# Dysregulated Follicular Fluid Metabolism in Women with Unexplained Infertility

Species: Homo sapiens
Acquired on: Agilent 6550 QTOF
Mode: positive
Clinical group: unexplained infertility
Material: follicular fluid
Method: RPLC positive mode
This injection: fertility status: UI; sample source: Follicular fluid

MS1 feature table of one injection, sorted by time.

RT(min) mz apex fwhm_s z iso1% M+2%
17.43 124.076 5.9e2 23 - - -
17.43 134.886 5.3e2 34 - - -
17.43 187.003 4.9e2 70 - - -
17.43 280.909 4.7e2 24 - - -
17.43 223.093 4.2e2 13 - - -
17.43 170.960 4.1e2 12 - - -
17.43 136.112 3.7e2 15 - - -
17.43 103.037 3.4e2 23 - - -
17.46 161.083 7.3e2 11 - - -
17.46 137.022 6.1e2 28 - - -
17.46 148.041 4.4e2 15 - - -
17.46 129.970 3.9e2 25 - - -
17.48 162.051 2.1e3 39 - - -
17.48 147.023 1.2e3 31 - - -
17.48 175.017 1.1e3 25 - - -
17.48 193.081 9.2e2 31 - - -
17.48 370.352 9.0e2 108 - - -
17.48 201.012 8.5e2 12 - - -
17.48 146.063 8.3e2 35 - - -
17.48 114.063 7.7e2 47 - - -
17.48 136.994 5.4e2 50 - - -
17.48 128.983 3.9e2 12 - - -
17.48 151.051 3.7e2 32 - - -
17.52 163.035 3.1e3 39 1 17 -
17.52 209.075 2.6e3 32 1 13 -
17.52 137.039 9.4e2 54 - - -
17.52 149.069 6.9e2 15 - - -
17.52 217.013 6.9e2 55 - - -
17.52 112.084 5.7e2 12 - - -
17.52 250.980 4.9e2 32 - - -
17.52 102.013 4.7e2 17 - - -
17.52 190.942 4.5e2 31 - - -
17.52 193.046 3.9e2 54 - - -
17.53 119.028 6.1e3 35 - - -
17.53 171.112 3.3e3 22 - - -
17.53 160.053 1.4e3 32 - - -
17.53 195.035 1.3e3 27 - - -
17.53 161.038 1.2e3 34 - - -
17.53 139.035 9.4e2 25 - - -
17.53 213.016 8.8e2 35 - - -
